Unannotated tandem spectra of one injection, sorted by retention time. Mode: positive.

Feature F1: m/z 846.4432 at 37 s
m_z: [415.2097, 432.2367, 846.4382, 119.0859, 281.1377, 135.0805]
rel_int: [100, 39, 15, 11, 7, 3]

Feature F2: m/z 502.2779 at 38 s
m_z: [502.2800, 88.0774, 415.2126, 119.0846, 135.0793, 89.0614, 89.0768, 281.1457, 70.0666]
rel_int: [100, 22, 16, 15, 2, 1, 1, 1, 1]

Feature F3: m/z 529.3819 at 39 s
m_z: [529.3855, 520.8774, 416.2250, 453.1723, 415.2012, 119.0892, 453.1528, 89.0628, 328.2119, 101.0954]
rel_int: [100, 66, 59, 17, 16, 15, 11, 7, 5, 3]

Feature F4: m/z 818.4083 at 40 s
m_z: [415.2105, 432.2366, 387.1792, 818.4117, 404.2076, 119.0856, 281.1371]
rel_int: [100, 45, 20, 17, 10, 9, 5]

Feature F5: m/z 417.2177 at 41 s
m_z: [417.2180, 119.0855, 120.0892, 121.0925, 135.0809, 136.0826, 91.0556, 133.0637, 282.1423]
rel_int: [100, 72, 49, 12, 5, 3, 2, 2, 2]

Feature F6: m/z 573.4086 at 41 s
m_z: [513.1799, 573.4083, 453.1558, 564.8947, 379.1131, 471.1652, 259.0641, 511.1175, 571.5821, 145.1195, 513.1116, 89.0613, 133.0877, 233.0479, 203.1661, 277.0869]
rel_int: [100, 56, 19, 7, 4, 4, 4, 3, 3, 3, 2, 2, 2, 2, 2, 2]

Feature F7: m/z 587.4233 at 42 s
m_z: [587.4239, 437.1946, 578.9063, 453.1639, 173.1087, 527.0880, 372.2284, 89.0602, 453.1862, 578.9313, 145.1244, 299.1558, 453.1420, 278.7056, 191.1294, 173.0805, 527.1088, 133.0862, 59.0560, 283.1705, 101.1018, 101.0947, 131.1064, 491.1192, 119.0925, 438.1851, 173.1613, 203.1660, 147.0988, 300.1330, 159.1377]
rel_int: [100, 31, 19, 17, 9, 7, 5, 5, 4, 4, 4, 4, 4, 4, 3, 3, 3, 3, 2, 2, 2, 2, 2, 2, 2, 2, 2, 2, 2, 1, 1]

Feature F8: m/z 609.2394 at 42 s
m_z: [195.0361, 609.2377, 116.9681]
rel_int: [100, 38, 7]

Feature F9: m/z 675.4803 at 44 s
m_z: [675.4788, 437.1957, 666.9586, 658.4836, 453.1624, 615.1664, 133.0869, 177.1175, 416.2047, 415.2146, 89.0599, 145.1224, 191.1261, 147.1040, 221.1352, 438.2002, 203.1652, 176.1286, 159.1376, 59.0535, 393.2823, 460.2820, 233.1746, 673.6426, 415.1974, 323.2114, 101.1001, 175.1316, 459.2758, 439.1964, 572.3891, 344.7500, 291.2128, 451.3347, 437.2363, 279.1792]
rel_int: [100, 13, 5, 5, 4, 2, 2, 2, 2, 1, 1, 1, 1, 1, 1, 1, 1, 1, 1, 1, 1, 1, 1, 1, 1, 1, 1, 1, 1, 1, 1, 1, 1, 1, 1, 1]

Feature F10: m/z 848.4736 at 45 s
m_z: [416.2153, 415.2116, 417.2182, 433.2417, 434.2445, 432.2379, 119.0862, 281.1383, 120.0894, 282.1420, 135.0806]
rel_int: [100, 69, 62, 46, 30, 30, 16, 6, 5, 4, 3]

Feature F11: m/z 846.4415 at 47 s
m_z: [415.2115, 432.2386, 846.4423, 119.0865, 281.1390, 135.0809]
rel_int: [100, 32, 11, 9, 6, 2]

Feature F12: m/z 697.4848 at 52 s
m_z: [697.4919, 437.1824, 688.9673, 503.3049, 416.2065, 358.7638, 437.2161, 177.1148, 89.0605, 203.1637, 416.2186]
rel_int: [100, 18, 8, 4, 2, 2, 2, 1, 1, 1, 1]

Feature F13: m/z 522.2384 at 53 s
m_z: [449.1480, 393.0851, 522.2363, 337.0229, 260.9913, 505.2129]
rel_int: [100, 35, 11, 10, 6, 5]

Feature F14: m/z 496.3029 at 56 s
m_z: [496.3058, 100.1140, 397.1965, 437.1951, 83.0854, 479.3688, 436.1572, 197.1912, 461.3232, 436.0939, 119.0855, 438.2037, 455.1375, 437.1796, 479.3410, 443.3653, 133.0826, 283.1722, 479.4044, 119.0906]
rel_int: [100, 12, 6, 5, 3, 3, 3, 2, 2, 2, 2, 2, 2, 1, 1, 1, 1, 1, 1, 1]

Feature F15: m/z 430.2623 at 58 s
m_z: [133.0648, 251.1275, 430.2595, 413.1955, 279.1240, 385.2020, 395.1853, 263.1258, 119.0854, 384.3289, 230.2507, 105.0728, 159.0828, 261.1135]
rel_int: [100, 76, 70, 28, 23, 21, 5, 4, 4, 3, 2, 2, 2, 2]

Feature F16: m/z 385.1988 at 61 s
m_z: [133.0640, 251.1247, 235.1401, 119.0876, 59.0598, 218.1207, 251.1461]
rel_int: [100, 50, 8, 7, 4, 4, 3]

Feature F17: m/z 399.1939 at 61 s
m_z: [343.1318, 399.1948, 287.0700, 119.0838, 338.9702, 321.2112, 227.0429, 220.1389, 287.0602, 279.0203, 129.0699, 83.0494, 235.1479, 59.0642, 175.0542, 135.0796, 133.0610, 299.1730]
rel_int: [100, 87, 29, 22, 9, 8, 8, 7, 6, 6, 5, 5, 4, 4, 2, 2, 2, 2]

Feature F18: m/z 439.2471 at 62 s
m_z: [119.0860, 439.2451, 261.1122, 133.0654, 111.0438, 245.1147, 336.9799, 256.9709, 59.0631, 368.3024, 253.1505, 386.3122, 305.1609, 305.1830, 239.1479, 223.1729, 403.3206, 161.1320, 151.0770, 149.0163, 133.0814, 91.0555, 203.1089]
rel_int: [100, 78, 52, 17, 8, 6, 5, 5, 5, 5, 5, 4, 4, 4, 3, 3, 3, 3, 3, 3, 2, 2, 2]

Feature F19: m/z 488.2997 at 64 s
m_z: [488.2994, 119.0881, 187.1061, 135.0777, 453.3612, 249.1073, 177.1320, 453.2274, 428.2353, 233.1227, 74.1001, 425.2446, 309.1721, 281.2482, 193.1211]
rel_int: [100, 23, 18, 17, 14, 13, 11, 10, 10, 10, 7, 5, 4, 3, 2]

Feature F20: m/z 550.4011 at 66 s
m_z: [550.4023, 533.2189, 477.1371, 147.1045, 265.1068, 399.1990, 119.0464, 145.1231, 89.0590, 59.0553, 59.0507]
rel_int: [100, 36, 21, 17, 16, 16, 9, 7, 6, 5, 2]

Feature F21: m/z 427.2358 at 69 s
m_z: [427.2361, 59.0626, 391.3088]
rel_int: [100, 43, 13]

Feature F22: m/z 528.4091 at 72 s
m_z: [528.4033, 511.3907, 493.4119, 493.3904, 133.0857, 519.8876, 89.0650, 415.2078, 387.2727, 371.2159, 279.2269, 119.0826, 59.0513, 221.1381, 175.1353, 371.2445, 355.2703]
rel_int: [100, 43, 11, 10, 7, 5, 5, 5, 5, 3, 3, 3, 2, 2, 2, 2, 1]

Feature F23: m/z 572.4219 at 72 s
m_z: [572.4232, 537.4177, 555.4150, 563.9140, 570.6115, 133.0846, 270.7132, 115.1083, 59.0500, 397.2261, 189.1553, 456.3197, 100.1167, 319.2552, 101.0942, 555.3885, 89.0583, 273.2607, 177.1122, 173.1546, 159.1482]
rel_int: [100, 14, 14, 7, 4, 4, 4, 3, 3, 3, 2, 2, 2, 2, 1, 1, 1, 1, 1, 1, 1]

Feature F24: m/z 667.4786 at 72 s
m_z: [667.4780, 658.9745, 473.2713, 159.1384, 173.1587]
rel_int: [100, 18, 6, 6, 5]

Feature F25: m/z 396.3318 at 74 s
m_z: [379.3041, 149.0221, 396.3318, 239.1437, 379.2187, 133.0843, 101.0590, 249.0745, 55.0565, 379.1989, 57.0728, 229.2367, 378.1100, 89.0604, 71.0914, 119.0676, 261.1523, 113.1378, 239.1638, 177.1123, 121.0342, 113.1265]
rel_int: [100, 71, 61, 25, 20, 10, 10, 8, 8, 7, 6, 6, 5, 5, 4, 4, 4, 4, 4, 3, 3, 3]

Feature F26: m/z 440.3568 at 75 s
m_z: [440.3536, 423.3267, 283.1701, 423.3495, 177.1117, 133.0830, 289.1372, 89.0592, 273.1451, 423.2676, 335.2780, 405.2751, 85.1017]
rel_int: [100, 90, 30, 29, 18, 17, 16, 12, 11, 10, 7, 5, 2]

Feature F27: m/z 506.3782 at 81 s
m_z: [497.8703, 184.0733, 59.0481]
rel_int: [100, 22, 6]

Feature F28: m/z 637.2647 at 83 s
m_z: [195.0373, 59.0635, 577.2074, 577.2814, 116.9672, 539.8143, 520.3411, 619.2654, 577.2438, 520.3245, 503.2045, 371.1495, 601.8865]
rel_int: [100, 11, 11, 7, 7, 5, 4, 4, 4, 3, 3, 3, 2]

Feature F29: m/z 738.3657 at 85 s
m_z: [544.3439, 738.3655, 526.3251, 184.0719, 104.1107]
rel_int: [100, 24, 12, 9, 4]

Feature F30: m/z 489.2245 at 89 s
m_z: [489.2291, 59.0628, 249.1146, 416.2139, 369.1530, 309.1718, 195.0388, 133.0648, 134.0676, 472.2993, 119.0858, 415.2105, 472.2742, 120.0894, 369.1232, 250.1115, 369.1768, 295.2033, 369.2032]
rel_int: [100, 33, 5, 4, 4, 3, 3, 3, 2, 2, 2, 2, 2, 2, 1, 1, 1, 1, 1]

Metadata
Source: Homo sapiens
Study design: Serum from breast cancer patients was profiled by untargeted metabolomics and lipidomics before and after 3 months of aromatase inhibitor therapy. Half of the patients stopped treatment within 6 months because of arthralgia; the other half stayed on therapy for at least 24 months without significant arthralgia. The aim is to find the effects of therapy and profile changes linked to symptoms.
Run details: clinical group: stopped therapy within 6 months due to arthralgia; time: 3 months; method: positive mode; material: serum; treatment: aromatase inhibitor therapy
Title: Metabolomics Workbench ST000695 - GNPS - Pilot metabolomics study of aromatase inhibitor associated arthralgias
Tags: Metabolomics Workbench, ST000695, MS analysis
Accession: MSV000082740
